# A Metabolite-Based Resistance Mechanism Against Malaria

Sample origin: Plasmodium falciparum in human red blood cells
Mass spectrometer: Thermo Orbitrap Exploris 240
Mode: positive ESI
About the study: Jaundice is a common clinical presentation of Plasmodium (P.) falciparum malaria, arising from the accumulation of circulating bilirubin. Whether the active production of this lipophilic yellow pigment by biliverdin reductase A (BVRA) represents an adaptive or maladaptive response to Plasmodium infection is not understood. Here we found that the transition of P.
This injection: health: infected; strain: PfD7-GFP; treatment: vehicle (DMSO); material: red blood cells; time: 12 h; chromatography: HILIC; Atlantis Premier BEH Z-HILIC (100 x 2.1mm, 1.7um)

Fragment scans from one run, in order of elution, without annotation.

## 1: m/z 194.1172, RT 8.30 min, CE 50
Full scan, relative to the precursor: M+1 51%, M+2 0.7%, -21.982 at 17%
mass/charge  Rel. Int.
58.0650  30.4
107.0493  21.5
135.0438  100.0
176.0716  7.8
194.1171  64.3

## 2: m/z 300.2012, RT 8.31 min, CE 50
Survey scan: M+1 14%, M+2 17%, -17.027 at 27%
mass/charge  Rel. Int.
50.6256  88.8
100.4953  100.0
116.4974  89.7
138.4680  85.8
141.9533  90.7
167.6323  97.2

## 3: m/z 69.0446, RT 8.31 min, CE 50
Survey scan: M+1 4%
mass/charge  Rel. Int.
45.9305  10.0
69.0447  100.0

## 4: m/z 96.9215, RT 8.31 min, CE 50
mass/charge  Rel. Int.
49.1063  99.1
55.8209  100.0

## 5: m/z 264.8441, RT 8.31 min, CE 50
mass/charge  Rel. Int.
56.1629  97.2
60.6653  93.6
61.5042  97.7
73.8230  100.0
145.5911  96.2

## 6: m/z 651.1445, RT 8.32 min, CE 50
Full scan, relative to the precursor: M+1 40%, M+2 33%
mass/charge  Rel. Int.
136.8898  70.0
173.1997  75.5
391.8571  74.4
498.1418  100.0

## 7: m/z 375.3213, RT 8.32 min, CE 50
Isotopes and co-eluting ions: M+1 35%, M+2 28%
mass/charge  Rel. Int.
77.2084  91.6
140.6488  75.2
194.4128  100.0
249.8489  82.2

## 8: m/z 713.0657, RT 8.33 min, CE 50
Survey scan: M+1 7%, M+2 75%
mass/charge  Rel. Int.
88.0633  96.3
106.5060  100.0
431.8473  98.4
500.4638  85.9

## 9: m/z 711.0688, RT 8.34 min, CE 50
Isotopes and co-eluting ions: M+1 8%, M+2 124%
mass/charge  Rel. Int.
87.0959  94.9
137.8308  81.2
181.9261  97.1
474.1682  100.0

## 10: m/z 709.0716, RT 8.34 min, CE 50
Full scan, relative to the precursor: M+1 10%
mass/charge  Rel. Int.
86.0530  99.7
87.6012  90.5
116.6818  100.0
123.2343  86.4

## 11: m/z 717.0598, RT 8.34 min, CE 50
mass/charge  Rel. Int.
161.8032  83.4
275.2916  86.0
498.5464  90.7
594.7068  100.0
605.7374  85.9

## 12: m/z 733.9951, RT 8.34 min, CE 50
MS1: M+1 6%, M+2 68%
mass/charge  Rel. Int.
95.0020  85.8
110.9057  85.0
351.8435  100.0
393.2050  92.9

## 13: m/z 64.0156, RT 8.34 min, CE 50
mass/charge  Rel. Int.
50.1784  92.4
58.9899  100.0
61.2832  97.4

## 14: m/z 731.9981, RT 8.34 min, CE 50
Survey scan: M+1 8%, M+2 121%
mass/charge  Rel. Int.
79.8247  87.5
174.9940  100.0

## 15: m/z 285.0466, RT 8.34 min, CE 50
mass/charge  Rel. Int.
52.9449  85.4
59.0309  93.9
65.9219  100.0
73.2147  91.8
75.2057  87.4

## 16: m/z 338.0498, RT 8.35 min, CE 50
mass/charge  Rel. Int.
118.6620  100.0
130.7293  77.6
172.5645  79.1
173.5048  88.0
181.9414  79.3
328.6698  87.5

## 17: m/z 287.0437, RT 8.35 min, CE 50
mass/charge  Rel. Int.
50.1965  100.0
69.7798  92.3
94.1524  88.0
116.7996  93.3
150.9438  87.6
167.5596  89.3
204.6885  96.1

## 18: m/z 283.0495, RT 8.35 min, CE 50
mass/charge  Rel. Int.
74.5067  88.3
183.2294  100.0

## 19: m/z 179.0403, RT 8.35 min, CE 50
mass/charge  Rel. Int.
47.4698  96.3
51.0769  79.8
51.6562  74.4
59.3849  85.0
71.3993  83.5
71.6070  90.1
74.4121  84.4
89.4760  83.7
136.0514  96.2
166.7076  100.0

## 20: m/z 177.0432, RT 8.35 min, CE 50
mass/charge  Rel. Int.
43.4309  81.9
44.9521  90.9
66.3995  100.0
78.2700  80.7
96.4840  79.0
120.0320  80.7

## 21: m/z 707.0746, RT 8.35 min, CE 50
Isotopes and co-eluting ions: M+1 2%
mass/charge  Rel. Int.
91.0066  94.4
114.9398  84.6
125.2117  100.0
180.3031  91.8
336.5828  84.5
351.4755  91.8
366.4771  82.5
525.3265  87.6

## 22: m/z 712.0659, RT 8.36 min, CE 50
mass/charge  Rel. Int.
75.5695  84.5
94.1765  91.0
135.3323  88.4
184.1199  79.2
228.4199  100.0
277.0376  78.2

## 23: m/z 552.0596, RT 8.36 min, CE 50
mass/charge  Rel. Int.
76.0954  92.0
79.9210  95.8
109.0121  94.6
124.8833  87.1
317.2250  100.0
459.6685  96.4

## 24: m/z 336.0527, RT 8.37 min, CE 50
mass/charge  Rel. Int.
50.1390  100.0
84.0443  85.1
94.5957  95.4
104.2811  88.6
205.8567  93.8

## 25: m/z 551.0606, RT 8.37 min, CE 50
mass/charge  Rel. Int.
60.8364  76.2
282.7735  100.0
401.1477  81.8

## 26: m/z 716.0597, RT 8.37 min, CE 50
mass/charge  Rel. Int.
78.5649  84.8
91.4379  85.0
115.6419  82.6
131.5744  100.0
188.9888  83.6
216.0909  83.5
452.4054  85.6

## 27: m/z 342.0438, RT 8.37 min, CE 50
mass/charge  Rel. Int.
55.7271  68.9
72.1017  63.0
84.6808  66.5
99.6732  77.3
139.5961  68.3
199.5529  66.3
228.4253  100.0

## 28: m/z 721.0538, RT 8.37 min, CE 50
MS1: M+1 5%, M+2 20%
mass/charge  Rel. Int.
90.4799  100.0
608.8455  93.9

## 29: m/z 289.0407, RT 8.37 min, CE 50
mass/charge  Rel. Int.
60.7328  100.0
134.1339  92.9
232.1455  89.4

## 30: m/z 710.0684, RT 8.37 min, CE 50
mass/charge  Rel. Int.
104.6105  81.9
141.6831  100.0
196.9304  91.4
266.1274  97.0

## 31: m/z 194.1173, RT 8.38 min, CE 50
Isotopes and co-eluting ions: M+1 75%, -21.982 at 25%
mass/charge  Rel. Int.
58.0653  27.9
94.1266  19.6
107.0497  29.2
135.0442  100.0
194.1180  64.0

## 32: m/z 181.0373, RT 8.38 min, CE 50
mass/charge  Rel. Int.
62.7091  97.6
66.6891  88.9
71.6758  97.1
73.2001  88.7
99.9581  95.4
167.3346  100.0

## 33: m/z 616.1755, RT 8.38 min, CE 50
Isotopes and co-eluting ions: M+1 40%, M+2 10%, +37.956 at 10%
mass/charge  Rel. Int.
84.9853  14.7
90.0166  16.2
181.2343  16.3
335.8574  20.1
483.1240  18.1
497.1436  58.3
498.1505  100.0
502.3766  15.5
557.1625  73.5
616.1750  84.5

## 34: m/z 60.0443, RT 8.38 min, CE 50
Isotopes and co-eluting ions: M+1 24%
mass/charge  Rel. Int.
42.0338  2.4
43.0178  31.4
60.0443  100.0

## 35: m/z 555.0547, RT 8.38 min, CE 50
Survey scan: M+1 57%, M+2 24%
mass/charge  Rel. Int.
66.8926  100.0
71.3201  92.3
90.8602  80.6
248.5742  83.9
294.4302  89.2

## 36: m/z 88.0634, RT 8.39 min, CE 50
mass/charge  Rel. Int.
43.0179  61.9
64.6823  33.2
64.8468  31.7
70.0652  100.0
76.8532  35.2
79.7226  35.2
80.7655  35.6

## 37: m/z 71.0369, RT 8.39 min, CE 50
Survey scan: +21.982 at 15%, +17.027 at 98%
mass/charge  Rel. Int.
44.7934  95.4
59.3109  94.0
66.7239  100.0

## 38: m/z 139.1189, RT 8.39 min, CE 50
mass/charge  Rel. Int.
82.9071  32.2
92.1103  100.0
111.0917  36.3

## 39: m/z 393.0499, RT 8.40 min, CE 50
mass/charge  Rel. Int.
113.8878  100.0
141.5968  91.3

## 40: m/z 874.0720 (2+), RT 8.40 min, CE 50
mass/charge  Rel. Int.
309.6401  96.4
609.2458  100.0

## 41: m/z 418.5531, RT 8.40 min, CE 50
mass/charge  Rel. Int.
50.1270  90.1
60.6448  95.4
62.2468  90.8
87.5658  87.4
98.6729  87.7
207.2543  100.0

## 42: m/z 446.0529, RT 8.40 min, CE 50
mass/charge  Rel. Int.
108.8704  100.0
124.0896  83.0
214.0287  91.5
223.8729  86.3
236.0185  93.0

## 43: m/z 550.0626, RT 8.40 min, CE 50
mass/charge  Rel. Int.
63.4933  91.2
101.0721  100.0

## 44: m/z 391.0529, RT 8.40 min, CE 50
mass/charge  Rel. Int.
77.1435  65.6
80.3124  64.2
220.6484  65.1
228.4263  100.0
366.5202  69.4

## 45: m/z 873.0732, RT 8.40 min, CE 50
mass/charge  Rel. Int.
126.9549  94.2
152.2440  88.8
223.5839  88.6
262.8965  97.1
477.3470  100.0

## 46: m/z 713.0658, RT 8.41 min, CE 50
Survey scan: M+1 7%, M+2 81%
mass/charge  Rel. Int.
193.2527  100.0
246.5085  84.8
405.2451  96.7

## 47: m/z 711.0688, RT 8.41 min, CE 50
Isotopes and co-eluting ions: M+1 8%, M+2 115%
mass/charge  Rel. Int.
93.0973  77.7
208.9233  100.0
592.9886  80.3
632.4346  92.1

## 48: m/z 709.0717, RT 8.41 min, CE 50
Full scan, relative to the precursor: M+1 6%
mass/charge  Rel. Int.
132.0197  87.3
373.7935  84.6
408.7463  89.9
674.7657  100.0

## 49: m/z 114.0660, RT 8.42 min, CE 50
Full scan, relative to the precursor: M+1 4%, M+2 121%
mass/charge  Rel. Int.
44.0495  97.0
114.0664  100.0

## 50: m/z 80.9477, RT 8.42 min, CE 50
mass/charge  Rel. Int.
42.9536  5.1
49.8194  5.0
65.2749  5.4
80.9478  100.0

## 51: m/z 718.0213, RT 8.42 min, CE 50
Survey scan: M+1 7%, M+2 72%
mass/charge  Rel. Int.
102.0651  87.7
163.3426  100.0
299.1440  91.7

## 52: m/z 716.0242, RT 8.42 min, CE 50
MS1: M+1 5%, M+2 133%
mass/charge  Rel. Int.
113.9489  90.9
137.9497  98.6
338.3843  87.9
350.3219  93.6
379.7148  100.0

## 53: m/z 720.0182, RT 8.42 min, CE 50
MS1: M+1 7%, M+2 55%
mass/charge  Rel. Int.
105.9928  84.4
194.0468  100.0
244.3530  88.8

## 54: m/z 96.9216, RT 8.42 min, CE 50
mass/charge  Rel. Int.
43.9182  100.0
45.8927  79.6
49.2781  81.2
58.9856  79.3
59.5551  77.5

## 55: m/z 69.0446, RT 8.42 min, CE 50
mass/charge  Rel. Int.
69.0446  100.0

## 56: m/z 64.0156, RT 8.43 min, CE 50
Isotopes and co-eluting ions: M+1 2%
mass/charge  Rel. Int.
52.7927  18.6
54.4944  19.1
56.6301  20.6
64.0121  20.1
64.0155  100.0

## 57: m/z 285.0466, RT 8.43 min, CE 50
mass/charge  Rel. Int.
74.5066  70.4
80.4416  100.0
83.7319  65.3
84.7656  76.9
143.3844  80.9

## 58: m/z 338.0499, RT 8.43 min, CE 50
mass/charge  Rel. Int.
57.6162  98.9
107.5087  87.0
123.4914  95.9
158.7122  100.0
216.2912  90.4

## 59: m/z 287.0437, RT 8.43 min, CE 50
mass/charge  Rel. Int.
61.4928  85.6
68.6266  78.6
73.0765  99.1
76.4001  84.5
91.7907  86.2
172.4142  81.5
191.5308  100.0

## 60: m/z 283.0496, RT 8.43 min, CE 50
mass/charge  Rel. Int.
52.0227  88.8
67.4320  87.9
102.8328  85.2
135.2377  100.0

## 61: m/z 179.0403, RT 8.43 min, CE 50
mass/charge  Rel. Int.
81.2518  90.3
86.1174  100.0
88.6108  91.2

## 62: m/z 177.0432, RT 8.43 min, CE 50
mass/charge  Rel. Int.
46.9796  89.8
50.9657  84.1
54.0339  86.2
57.9500  96.1
66.0483  89.7
73.9028  85.2
77.9753  87.4
96.9698  85.7
115.9448  100.0
125.1264  88.2
150.9589  94.2
166.1088  84.7
171.9338  93.8
173.7898  86.1

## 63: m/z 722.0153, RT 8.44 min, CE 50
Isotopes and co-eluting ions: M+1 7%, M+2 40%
mass/charge  Rel. Int.
94.0546  82.5
96.7146  95.6
101.4265  100.0
128.2301  88.5

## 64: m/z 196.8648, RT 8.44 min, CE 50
mass/charge  Rel. Int.
52.4319  4.1
59.5451  4.3
80.9477  100.0
186.2974  4.2

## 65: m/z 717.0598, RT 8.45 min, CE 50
mass/charge  Rel. Int.
213.2128  85.4
609.8718  100.0
611.0138  89.8

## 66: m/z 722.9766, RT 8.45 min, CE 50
mass/charge  Rel. Int.
80.9478  100.0
93.2183  39.9
100.6578  39.7
183.6474  39.7
204.6321  42.8
239.8817  43.4
401.6767  49.5

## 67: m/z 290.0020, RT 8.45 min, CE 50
mass/charge  Rel. Int.
54.0985  95.4
83.7172  100.0
93.0101  87.7
122.2372  90.7
191.4217  86.3

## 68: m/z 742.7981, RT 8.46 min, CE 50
mass/charge  Rel. Int.
80.9478  100.0
154.0930  28.1
254.8227  29.7
256.8204  38.3
289.0666  29.1

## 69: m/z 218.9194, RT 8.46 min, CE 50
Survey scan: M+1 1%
mass/charge  Rel. Int.
82.9448  100.0
90.9764  19.7

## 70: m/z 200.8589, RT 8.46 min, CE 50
mass/charge  Rel. Int.
54.6217  17.9
80.9479  43.3
82.9447  100.0
126.5421  18.4
128.3667  19.3
168.8577  20.0
177.5075  18.4

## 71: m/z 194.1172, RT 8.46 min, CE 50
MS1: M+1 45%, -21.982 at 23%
mass/charge  Rel. Int.
58.0650  14.2
107.0497  22.5
135.0440  100.0
138.9857  12.0
194.1168  62.4

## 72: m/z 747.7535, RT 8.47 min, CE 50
mass/charge  Rel. Int.
123.2867  70.4
192.9636  83.1
215.5980  73.1
228.4207  100.0

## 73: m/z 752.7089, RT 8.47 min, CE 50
mass/charge  Rel. Int.
79.8161  17.2
80.9477  100.0
82.9449  39.6
228.4330  16.2

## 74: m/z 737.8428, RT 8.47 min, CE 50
mass/charge  Rel. Int.
112.8555  93.4
195.0024  91.4
305.9296  88.1
346.0733  83.0
402.9370  87.7
461.2929  82.0
472.3864  86.6
487.4570  89.1
550.7556  82.7
580.4330  90.9
592.8440  100.0
610.0572  90.7
622.2850  85.4
634.9723  89.2

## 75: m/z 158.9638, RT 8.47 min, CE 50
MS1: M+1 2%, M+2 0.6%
mass/charge  Rel. Int.
90.9765  100.0

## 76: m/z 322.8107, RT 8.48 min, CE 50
mass/charge  Rel. Int.
74.5376  5.9
80.9478  100.0
109.6217  6.5
178.1824  5.8
236.3309  6.3

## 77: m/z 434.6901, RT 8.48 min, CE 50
mass/charge  Rel. Int.
80.9477  92.6
82.9452  100.0
87.6334  47.3
94.6914  44.0
145.3359  41.2
276.1874  43.9

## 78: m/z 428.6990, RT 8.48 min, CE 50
mass/charge  Rel. Int.
55.0609  26.8
80.9476  100.0
329.7175  33.6
404.0162  34.3

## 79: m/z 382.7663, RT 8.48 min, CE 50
mass/charge  Rel. Int.
53.4002  11.3
80.9477  100.0
82.6910  12.0
82.9448  21.1
127.5081  10.8

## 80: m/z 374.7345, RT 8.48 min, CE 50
mass/charge  Rel. Int.
51.2132  90.8
53.6649  89.5
58.2646  74.0
60.9200  93.8
80.9483  100.0
84.2796  78.9
127.3261  84.7
337.9750  80.5

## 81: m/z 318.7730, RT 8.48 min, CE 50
mass/charge  Rel. Int.
87.0302  90.4
143.8107  100.0
203.2435  86.4
212.8834  86.8

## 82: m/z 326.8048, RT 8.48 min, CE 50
mass/charge  Rel. Int.
62.2963  23.5
70.5086  32.9
77.6595  20.3
80.9478  100.0
82.9448  87.6
100.7702  24.2
111.7866  26.6
112.0414  23.8

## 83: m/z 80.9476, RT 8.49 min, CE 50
mass/charge  Rel. Int.
49.9804  0.7
80.9478  100.0

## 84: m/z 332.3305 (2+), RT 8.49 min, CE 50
mass/charge  Rel. Int.
80.9478  40.4
90.9773  4.1
91.0541  100.0
92.0576  6.8
94.8966  4.4
111.3623  4.3
240.2683  28.1
332.3307  68.2

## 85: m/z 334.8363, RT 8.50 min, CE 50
mass/charge  Rel. Int.
80.9479  100.0
82.9450  47.3
90.9766  17.0
264.1701  13.0
300.0273  12.5

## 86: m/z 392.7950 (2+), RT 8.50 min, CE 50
mass/charge  Rel. Int.
82.9449  100.0
134.8818  55.1
135.7574  53.3
142.7237  49.3

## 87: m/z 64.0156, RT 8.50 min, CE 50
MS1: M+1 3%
mass/charge  Rel. Int.
49.5288  8.2
50.4705  8.2
64.0157  100.0

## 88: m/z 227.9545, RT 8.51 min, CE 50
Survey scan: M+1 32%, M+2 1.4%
mass/charge  Rel. Int.
90.9766  100.0
91.9800  47.2

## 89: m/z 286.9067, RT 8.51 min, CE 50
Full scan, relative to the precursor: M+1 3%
mass/charge  Rel. Int.
56.5454  10.0
57.4777  9.5
82.9447  100.0
90.9768  34.3
102.7970  10.2
114.2925  9.4
191.8319  12.9

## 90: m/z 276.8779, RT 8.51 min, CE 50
mass/charge  Rel. Int.
68.1272  22.1
80.9479  100.0
82.9450  79.6
174.0651  20.8
188.5109  25.9

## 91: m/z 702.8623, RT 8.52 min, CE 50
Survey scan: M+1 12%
mass/charge  Rel. Int.
90.9765  100.0
158.9643  41.7
226.9515  96.2
